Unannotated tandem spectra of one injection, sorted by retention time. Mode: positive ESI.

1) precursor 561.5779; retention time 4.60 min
73.027 21.66, 80.053 17.32, 87.041 8.04, 89.057 58.98, 102.065 37.89, 122.062 5.77, 124.079 26.56, 125.079 8.17, 131.066 5.87, 133.084 100.00, 144.074 23.10, 146.091 16.11, 166.088 22.64, 168.104 6.06, 177.110 48.63, 188.102 16.17, 221.138 14.36, 331.173 7.56, 349.183 9.19, 393.207 7.59, 437.233 5.90, 481.268 12.92

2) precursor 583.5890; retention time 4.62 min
73.026 10.28, 80.053 11.94, 87.042 11.74, 89.057 90.04, 102.065 30.52, 124.078 18.41, 131.068 9.77, 133.083 100.00, 144.074 30.64, 146.090 7.84, 166.088 22.55, 168.105 6.72, 177.110 43.48, 188.102 13.83, 210.114 7.70, 221.136 13.75, 261.108 7.36, 349.181 6.80, 393.205 7.64, 437.235 7.30, 481.260 7.75, 569.319 6.95

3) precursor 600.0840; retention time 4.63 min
80.053 4.29, 87.042 4.81, 89.058 32.45, 102.065 9.78, 124.079 9.95, 133.083 43.87, 144.075 26.17, 146.091 7.33, 166.088 16.09, 168.105 5.69, 177.110 25.98, 188.102 8.97, 210.114 6.01, 221.137 9.57, 261.109 4.38, 365.135 16.58, 481.265 5.59, 525.283 4.90, 569.309 5.96, 598.325 9.11, 598.581 10.60, 600.084 100.00

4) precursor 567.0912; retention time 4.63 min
89.058 10.85, 102.066 6.23, 124.077 3.27, 133.084 15.03, 144.074 3.57, 166.088 4.12, 177.109 7.35, 258.099 8.63, 261.107 100.00, 262.110 10.50

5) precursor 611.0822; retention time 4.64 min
73.024 3.95, 80.051 4.32, 87.040 7.32, 89.056 25.39, 102.062 10.21, 124.076 12.18, 133.081 54.59, 144.071 24.71, 146.088 10.08, 166.084 20.86, 177.105 32.89, 188.096 14.12, 210.108 4.39, 221.131 9.41, 232.123 6.22, 261.102 4.77, 437.224 5.10, 481.250 4.76, 525.278 6.85, 609.321 9.56, 609.567 9.30, 611.077 100.00

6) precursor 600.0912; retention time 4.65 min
73.025 23.69, 80.051 20.96, 87.040 16.21, 89.055 66.85, 90.058 8.19, 102.063 46.31, 117.086 6.21, 124.075 41.70, 131.065 6.44, 133.080 100.00, 134.083 11.00, 144.071 15.25, 146.088 16.80, 155.093 9.19, 166.084 11.43, 168.100 6.65, 175.088 7.04, 177.106 47.09, 178.110 5.90, 221.132 9.70, 365.127 18.41, 481.252 6.23

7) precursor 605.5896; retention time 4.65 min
73.025 15.42, 80.051 14.38, 87.042 7.79, 89.055 78.61, 102.063 25.42, 124.075 32.15, 131.064 7.16, 133.080 100.00, 144.071 32.25, 146.087 18.75, 166.084 30.62, 168.101 9.60, 177.106 51.03, 188.097 14.03, 210.109 13.34, 221.131 13.15, 261.102 9.95, 365.125 26.10, 393.199 9.15, 437.225 9.25, 525.279 7.50, 569.303 9.11

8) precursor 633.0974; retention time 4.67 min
73.025 5.95, 80.051 4.51, 87.040 5.67, 89.056 38.79, 102.063 10.11, 124.075 11.08, 133.081 56.30, 144.071 31.40, 146.088 9.34, 166.084 19.47, 177.106 25.85, 178.109 4.24, 188.096 11.91, 190.112 5.68, 210.109 7.54, 221.131 7.81, 232.122 5.23, 481.247 4.03, 613.326 4.19, 631.338 8.41, 631.586 10.36, 633.089 100.00

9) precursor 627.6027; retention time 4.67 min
73.026 11.40, 80.050 12.74, 87.040 8.22, 89.056 74.51, 102.063 30.91, 124.076 37.48, 133.081 100.00, 134.085 13.05, 144.071 38.40, 146.087 16.70, 166.084 23.52, 168.101 8.87, 175.085 6.21, 177.105 62.40, 188.097 16.67, 210.107 9.66, 221.131 18.23, 349.176 6.24, 525.273 6.67, 624.021 11.82, 625.326 7.45, 625.579 7.58

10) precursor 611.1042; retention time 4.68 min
73.025 24.35, 80.050 12.04, 87.040 16.82, 89.055 75.00, 102.063 34.91, 124.074 34.38, 131.063 5.47, 133.080 100.00, 134.085 12.66, 144.070 13.95, 146.087 10.17, 151.009 4.86, 155.092 6.46, 159.096 4.43, 166.084 6.08, 177.106 36.62, 178.108 5.24, 188.097 5.93, 437.228 9.48, 481.249 4.63, 566.300 5.77, 609.298 6.27

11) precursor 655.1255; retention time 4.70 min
80.053 4.35, 87.043 5.26, 89.057 50.34, 102.064 13.61, 124.078 21.59, 131.065 4.26, 133.084 66.80, 144.074 36.84, 146.091 12.68, 155.095 5.41, 166.087 27.27, 168.105 5.40, 177.110 44.26, 188.100 14.25, 190.116 4.64, 210.113 8.35, 221.136 11.68, 254.140 4.53, 437.231 5.74, 653.365 7.52, 653.616 11.29, 655.116 100.00

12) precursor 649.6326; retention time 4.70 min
73.027 7.84, 80.053 8.15, 87.042 13.83, 89.058 63.77, 102.065 34.25, 124.078 24.28, 131.068 6.67, 133.083 100.00, 134.088 7.32, 144.075 32.42, 146.092 22.06, 166.087 32.74, 177.109 47.12, 188.101 19.38, 190.118 6.41, 210.113 12.40, 221.136 20.03, 232.128 6.92, 337.101 12.23, 393.206 6.23, 437.234 9.89, 613.342 7.87

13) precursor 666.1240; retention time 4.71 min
80.052 3.56, 89.057 25.15, 102.065 6.99, 124.079 7.05, 133.083 39.67, 144.074 25.22, 146.093 7.51, 166.087 17.32, 168.105 3.97, 177.109 26.54, 188.101 10.04, 190.119 3.78, 210.113 6.20, 221.137 5.87, 232.126 5.64, 233.067 3.66, 254.141 3.32, 437.234 3.25, 613.340 3.56, 664.369 9.75, 664.618 10.33, 666.122 100.00

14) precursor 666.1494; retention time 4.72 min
73.026 21.15, 73.064 4.53, 80.052 21.02, 87.042 20.37, 89.058 85.89, 102.065 34.81, 111.070 5.08, 124.078 43.70, 131.070 7.30, 133.084 100.00, 134.087 6.40, 144.074 27.91, 146.092 17.40, 155.096 11.69, 166.088 10.91, 168.102 6.29, 175.091 4.82, 177.109 49.78, 188.099 6.84, 210.115 6.19, 221.136 13.38, 664.614 4.59

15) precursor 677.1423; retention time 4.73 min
73.027 6.77, 80.052 17.70, 87.043 12.78, 89.057 49.07, 90.061 5.56, 102.065 42.77, 111.069 5.19, 124.079 37.45, 131.066 7.98, 133.083 100.00, 144.074 21.98, 146.092 25.98, 155.097 8.98, 166.088 10.98, 168.104 9.75, 175.093 5.41, 177.110 53.42, 188.100 8.81, 199.122 5.54, 210.113 7.89, 221.136 10.38, 675.370 5.07

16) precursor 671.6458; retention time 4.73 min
73.025 9.16, 80.052 17.08, 87.042 13.23, 89.058 67.92, 102.065 26.17, 117.087 6.34, 124.078 32.18, 131.069 7.24, 133.083 100.00, 144.074 27.27, 146.092 13.34, 155.096 6.27, 166.089 26.88, 175.097 7.34, 177.109 47.73, 178.114 6.17, 188.100 14.20, 221.136 13.04, 375.198 7.14, 393.208 6.21, 525.279 7.27, 669.351 6.99

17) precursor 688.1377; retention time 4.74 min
73.025 7.50, 80.052 10.05, 87.041 12.01, 89.058 61.67, 102.065 35.64, 124.078 29.91, 133.083 100.00, 134.088 7.25, 144.075 26.64, 146.091 25.42, 155.097 6.55, 166.087 22.96, 168.104 7.20, 177.109 53.66, 188.101 18.29, 190.117 7.98, 210.114 7.55, 221.136 19.13, 232.126 7.40, 686.375 6.79, 686.632 7.09, 688.138 99.71

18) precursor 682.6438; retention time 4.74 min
73.025 6.37, 80.053 15.82, 87.042 12.11, 89.057 64.06, 102.066 30.79, 124.079 23.69, 133.083 100.00, 144.074 46.68, 146.090 12.78, 166.087 31.08, 168.104 6.19, 175.092 6.45, 177.110 52.49, 188.099 7.99, 199.092 7.80, 221.136 10.57, 232.128 10.27, 337.104 7.20, 393.208 6.37, 437.239 6.63, 481.271 8.03, 680.368 6.26

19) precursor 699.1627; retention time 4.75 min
73.026 10.53, 80.052 11.54, 87.042 17.47, 89.058 74.17, 102.065 31.74, 115.073 4.05, 117.088 6.76, 124.078 34.33, 131.068 8.89, 133.083 100.00, 134.087 6.74, 144.075 21.25, 146.090 12.32, 155.097 12.83, 166.087 13.77, 168.103 5.17, 175.094 6.61, 177.110 40.77, 178.112 5.64, 188.100 6.28, 221.135 8.78, 265.160 5.50

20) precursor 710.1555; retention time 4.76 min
73.026 5.06, 80.052 9.23, 87.041 11.80, 89.057 42.46, 102.065 25.95, 113.058 6.02, 117.089 5.82, 124.078 28.42, 131.066 8.69, 133.084 100.00, 144.075 21.08, 146.091 18.86, 155.097 12.67, 166.087 17.64, 168.103 4.54, 177.110 55.76, 188.099 11.34, 190.115 5.63, 210.113 7.78, 221.136 9.86, 708.644 5.47, 710.151 70.26

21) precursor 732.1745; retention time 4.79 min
73.026 19.03, 80.052 13.56, 87.041 11.97, 89.057 78.91, 90.059 5.96, 102.065 41.24, 117.090 7.90, 124.078 53.81, 131.067 11.55, 133.083 100.00, 134.086 12.14, 144.074 31.67, 146.091 27.98, 155.095 8.02, 166.087 16.76, 168.104 14.58, 175.093 5.67, 177.109 46.29, 188.099 15.66, 199.126 7.06, 221.134 11.88, 730.417 6.09

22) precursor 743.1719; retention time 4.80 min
73.026 8.93, 80.052 14.12, 87.041 16.32, 89.058 46.29, 102.065 33.06, 115.071 6.01, 117.089 12.24, 124.077 46.70, 131.068 10.39, 133.083 100.00, 144.075 27.05, 146.091 17.21, 155.096 18.93, 166.088 16.92, 175.093 5.37, 177.109 64.31, 178.112 5.62, 190.120 6.27, 221.137 8.29, 265.159 6.74, 463.247 6.78, 743.172 70.90

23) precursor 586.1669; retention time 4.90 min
73.026 11.09, 80.052 20.81, 87.041 13.37, 89.057 68.41, 102.066 22.53, 124.078 31.52, 131.066 9.87, 133.083 100.00, 144.073 31.69, 146.092 25.22, 155.097 11.33, 166.089 26.56, 168.104 8.40, 174.070 8.22, 177.109 60.30, 188.103 19.49, 199.090 8.08, 221.136 8.71, 254.141 11.76, 437.236 8.26, 481.265 11.51, 525.291 14.06

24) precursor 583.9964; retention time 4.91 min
73.026 18.76, 80.052 29.42, 87.041 26.27, 89.057 91.65, 102.065 41.82, 124.079 40.67, 133.084 100.00, 134.088 14.29, 144.074 29.25, 146.090 23.35, 155.097 11.97, 166.089 17.63, 175.091 9.23, 177.109 45.51, 178.112 7.45, 188.102 34.30, 210.112 14.83, 221.137 13.46, 393.201 7.68, 463.252 7.09, 525.288 8.51, 584.001 9.35

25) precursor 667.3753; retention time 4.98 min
73.026 19.76, 80.052 21.59, 87.041 11.82, 89.058 66.02, 102.064 33.20, 124.079 54.69, 133.083 100.00, 134.086 9.00, 144.076 40.23, 146.093 32.35, 166.086 20.04, 168.106 10.55, 177.110 59.72, 188.101 19.41, 190.119 11.54, 196.082 8.58, 210.112 10.06, 221.138 17.58, 375.198 10.27, 622.027 15.41, 664.351 8.65, 664.701 11.68

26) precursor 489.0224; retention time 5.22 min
158.974 100.00, 159.976 8.59, 160.971 63.67, 161.975 3.82, 162.968 7.92, 227.011 6.42, 229.007 3.03, 414.992 63.09, 415.994 10.80, 416.989 69.24, 417.992 15.30, 418.986 34.86, 419.991 3.80

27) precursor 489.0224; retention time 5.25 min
158.974 100.00, 159.974 4.57, 160.971 53.08, 161.972 3.20, 162.965 7.15, 229.009 6.92, 414.993 48.93, 415.990 5.50, 416.990 72.71, 417.993 12.54, 418.986 26.59

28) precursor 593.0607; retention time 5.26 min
89.057 4.78, 97.025 3.47, 127.035 5.91, 158.974 38.50, 160.971 26.25, 199.091 5.14, 213.086 4.46, 227.014 4.24, 371.045 3.61, 414.993 26.95, 416.002 6.27, 416.991 19.30, 417.995 7.31, 418.986 12.17, 559.035 30.20, 560.038 8.48, 561.033 40.75, 562.032 6.90, 563.025 14.16, 577.052 3.74, 591.061 90.72, 593.057 100.00

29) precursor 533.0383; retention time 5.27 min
158.974 92.24, 159.979 7.04, 160.971 48.88, 161.975 3.49, 162.969 10.47, 185.089 7.21, 227.012 6.00, 229.007 4.79, 343.060 4.08, 345.056 4.28, 414.993 20.41, 415.993 3.41, 416.988 22.71, 417.995 4.64, 418.987 10.36, 531.040 77.83, 533.036 100.00

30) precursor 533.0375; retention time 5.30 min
69.043 3.35, 158.974 86.67, 159.977 5.21, 160.970 55.96, 162.967 3.35, 185.090 9.61, 227.011 4.20, 343.055 2.61, 414.995 10.90, 415.999 2.83, 416.994 21.03, 418.001 5.36, 418.984 7.18, 503.019 3.80, 531.039 86.13, 533.038 100.00

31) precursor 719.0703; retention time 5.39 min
151.037 8.30, 158.974 12.05, 160.971 10.51, 303.083 12.23, 304.083 3.25, 414.991 83.98, 415.993 17.42, 416.989 100.00, 417.991 16.83, 418.986 40.87, 419.991 8.84, 420.986 6.90

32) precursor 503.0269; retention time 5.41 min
155.079 11.98, 158.974 100.00, 159.978 9.04, 160.971 56.35, 161.976 6.19, 162.968 10.50, 313.047 10.57, 315.044 6.44, 501.029 53.96, 503.026 72.02

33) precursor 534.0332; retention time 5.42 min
158.974 79.88, 159.978 6.06, 160.971 45.75, 162.969 3.81, 227.010 6.06, 229.009 3.88, 414.992 90.23, 415.995 13.45, 416.989 100.00, 417.992 24.51, 418.986 52.10, 419.990 6.62, 420.985 4.24

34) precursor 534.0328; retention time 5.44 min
158.974 99.56, 159.976 8.94, 160.971 62.94, 161.974 3.86, 162.968 6.32, 227.012 8.11, 229.009 4.70, 414.991 87.65, 415.995 19.26, 416.989 100.00, 417.993 21.22, 418.986 54.00, 419.990 6.82, 420.984 5.06

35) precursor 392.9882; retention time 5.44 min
117.056 25.05, 152.023 16.04, 153.031 20.89, 155.031 4.13, 158.973 23.29, 160.972 15.14, 162.965 6.11, 170.972 5.91, 172.971 4.71, 188.000 100.00, 189.004 10.20, 189.998 60.89, 191.995 10.55, 199.984 3.25, 215.010 40.41, 216.014 4.84, 217.008 19.46, 218.005 3.48

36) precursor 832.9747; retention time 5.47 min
158.974 11.27, 160.971 7.45, 414.992 60.84, 415.995 16.16, 416.989 100.00, 417.992 19.68, 418.986 42.68, 419.989 7.37, 420.984 6.48

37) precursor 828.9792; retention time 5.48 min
158.974 14.15, 160.971 5.02, 414.992 100.00, 415.995 18.35, 416.989 87.06, 417.993 12.93, 418.986 17.60

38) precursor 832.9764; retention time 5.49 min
158.974 12.18, 160.971 7.84, 414.991 60.21, 415.995 15.83, 416.989 100.00, 417.992 19.87, 418.986 41.87, 419.989 7.73, 420.984 6.32

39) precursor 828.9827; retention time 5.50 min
158.974 13.92, 160.971 5.39, 414.992 100.00, 415.995 17.99, 416.989 84.62, 417.992 13.37, 418.986 17.88

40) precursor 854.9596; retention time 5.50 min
436.973 55.71, 437.976 13.38, 438.971 100.00, 439.974 20.39, 440.967 38.62, 441.968 5.94, 442.964 4.94

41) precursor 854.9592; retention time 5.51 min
436.975 58.59, 437.977 16.66, 438.970 100.00, 439.975 16.99, 440.967 39.14, 441.973 6.69, 442.963 5.79

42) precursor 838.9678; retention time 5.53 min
158.974 7.86, 160.971 15.42, 162.968 4.16, 414.992 7.48, 415.996 5.08, 416.989 58.98, 417.992 27.66, 418.986 100.00, 419.989 33.20, 420.984 46.88, 421.987 12.15, 422.981 4.43

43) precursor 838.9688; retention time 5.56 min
158.974 8.79, 160.971 12.79, 162.968 4.04, 414.993 7.62, 415.997 4.26, 416.989 53.47, 417.992 26.34, 418.987 100.00, 419.989 30.86, 420.984 39.60, 421.986 12.00, 422.980 3.89

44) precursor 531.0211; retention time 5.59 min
158.974 100.00, 159.976 5.83, 160.971 60.21, 161.974 3.67, 162.970 6.27, 183.076 10.62, 341.042 6.03, 343.040 7.15, 529.023 39.60, 531.022 58.30

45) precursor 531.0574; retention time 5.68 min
97.061 3.49, 158.974 94.09, 159.977 3.88, 160.970 45.46, 162.969 6.91, 227.010 5.36, 229.008 3.39, 341.078 3.45, 414.993 38.53, 415.989 11.05, 416.987 50.34, 417.991 9.61, 418.986 21.97, 419.998 3.75, 529.061 83.79, 531.057 100.00

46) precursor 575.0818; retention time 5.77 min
158.973 33.69, 160.972 22.22, 227.014 3.70, 229.010 6.57, 337.103 3.03, 397.312 4.25, 398.316 3.03, 414.993 38.26, 415.993 3.38, 416.988 46.17, 417.993 15.06, 418.987 20.32, 419.986 6.05, 420.992 3.42, 549.042 4.88, 572.035 3.15, 573.088 76.71, 575.082 100.00

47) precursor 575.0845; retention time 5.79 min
83.047 2.96, 158.974 31.10, 160.971 21.66, 162.969 4.95, 229.008 3.02, 414.992 38.16, 415.993 7.66, 416.988 47.36, 417.991 7.52, 418.986 16.63, 419.993 4.72, 420.982 3.05, 437.195 2.93, 438.190 3.21, 573.088 80.22, 575.083 100.00

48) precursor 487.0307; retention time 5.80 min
139.084 13.21, 158.974 100.00, 159.977 7.73, 160.971 58.59, 161.974 3.84, 162.968 6.63, 297.054 9.66, 299.050 5.73, 485.034 54.49, 487.031 67.04

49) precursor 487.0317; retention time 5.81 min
139.084 11.31, 158.974 100.00, 159.977 7.65, 160.971 60.01, 161.974 4.03, 162.968 6.99, 297.054 7.52, 299.051 4.41, 485.034 37.16, 487.031 45.70

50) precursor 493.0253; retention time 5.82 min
139.084 12.08, 158.974 13.32, 159.977 4.03, 160.971 93.75, 161.974 25.44, 162.968 85.60, 163.971 9.55, 299.050 7.48, 300.053 3.30, 301.048 7.46, 490.032 52.59, 491.027 100.00, 493.027 9.48

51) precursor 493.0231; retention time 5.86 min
139.083 15.08, 149.055 3.46, 152.090 5.21, 158.975 15.59, 159.978 5.12, 160.971 100.00, 161.977 23.01, 162.968 77.73, 163.972 11.91, 299.049 11.06, 300.045 3.71, 301.048 8.15, 490.031 62.11, 491.026 97.90, 493.020 7.26

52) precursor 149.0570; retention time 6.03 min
77.037 31.13, 95.047 4.50, 105.031 100.00, 106.035 8.27, 149.057 15.20

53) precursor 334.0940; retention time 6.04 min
77.037 3.54, 105.031 82.86, 106.034 6.13, 149.057 100.00, 150.061 9.36, 160.988 51.12, 161.992 3.31, 178.999 31.79, 197.010 16.48, 215.021 4.91, 249.040 6.06, 267.052 4.58

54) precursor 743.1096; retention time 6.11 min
158.973 8.47, 211.076 3.64, 227.009 2.86, 337.104 2.91, 414.990 9.44, 415.994 3.05, 416.990 19.38, 417.989 2.48, 418.983 8.20, 741.109 81.25, 743.106 100.00

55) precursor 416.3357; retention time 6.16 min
85.026 45.04, 144.097 6.81, 145.047 6.87, 158.974 100.00, 159.979 10.22, 160.972 69.19, 162.967 8.80, 227.011 4.39, 416.336 63.48

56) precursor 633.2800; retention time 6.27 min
320.137 13.87, 321.146 5.29, 622.019 4.38, 631.268 8.76, 633.285 100.00

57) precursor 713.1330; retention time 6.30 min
107.046 25.27, 133.062 11.26, 158.974 23.35, 160.971 14.89, 227.010 4.35, 414.992 42.63, 415.995 10.10, 416.990 54.44, 417.993 10.85, 418.987 23.71, 419.989 5.04, 420.985 3.74, 711.135 78.52, 713.132 100.00

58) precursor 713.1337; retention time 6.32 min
107.047 23.55, 108.050 3.07, 133.062 9.86, 158.974 23.93, 160.972 18.58, 162.969 2.88, 227.011 5.75, 229.009 5.87, 414.992 46.56, 415.995 8.49, 416.990 60.69, 417.995 12.93, 418.988 22.14, 419.987 5.64, 420.981 3.86, 711.136 75.39, 713.132 100.00

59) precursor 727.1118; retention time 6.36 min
158.974 16.54, 160.971 7.44, 161.975 2.30, 211.073 5.37, 212.076 2.93, 223.070 2.27, 227.010 4.80, 229.009 2.24, 237.081 2.96, 241.082 4.19, 275.103 2.96, 414.990 30.25, 415.995 6.17, 416.989 44.31, 417.995 10.14, 418.985 17.09, 420.970 2.27, 725.113 74.66, 727.113 100.00

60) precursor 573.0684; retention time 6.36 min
158.974 95.56, 159.978 9.52, 160.972 58.25, 161.976 8.69, 184.070 7.68, 225.122 17.52, 226.124 6.92, 337.105 5.71, 383.092 13.57, 384.097 7.87, 385.090 7.17, 416.989 8.06, 571.072 96.04, 573.069 100.00

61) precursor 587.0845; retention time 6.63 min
158.974 77.83, 159.977 7.05, 160.971 50.93, 161.973 3.31, 162.968 5.94, 239.137 14.58, 397.107 10.74, 398.110 2.53, 399.104 6.87, 414.993 3.89, 416.990 5.37, 418.988 3.19, 585.088 82.76, 587.085 100.00

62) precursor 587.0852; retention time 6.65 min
158.974 100.00, 159.978 11.33, 160.971 60.74, 161.975 3.44, 162.968 8.67, 227.015 3.30, 239.138 19.30, 397.105 10.37, 399.104 8.95, 414.994 3.44, 416.993 7.56, 585.087 74.76, 587.084 93.12

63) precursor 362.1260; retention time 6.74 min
77.035 3.43, 105.031 100.00, 106.035 8.07, 160.987 38.94, 161.993 3.63, 163.073 62.30, 164.077 5.69, 179.001 12.49, 180.004 3.35, 197.009 10.31, 243.096 12.21

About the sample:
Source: Homo sapiens
Instrument: maXis
Preparation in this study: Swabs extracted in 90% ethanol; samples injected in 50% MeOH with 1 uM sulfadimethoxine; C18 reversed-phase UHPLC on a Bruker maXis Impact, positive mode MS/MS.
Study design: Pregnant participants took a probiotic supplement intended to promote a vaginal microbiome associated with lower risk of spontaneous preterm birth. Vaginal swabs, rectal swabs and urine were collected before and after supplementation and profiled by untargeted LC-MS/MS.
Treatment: after probiotic supplement
Clinical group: pregnant
Material: vaginal swab
Method: C18 RP-UHPLC, positive, Bruker maXis Impact
Study: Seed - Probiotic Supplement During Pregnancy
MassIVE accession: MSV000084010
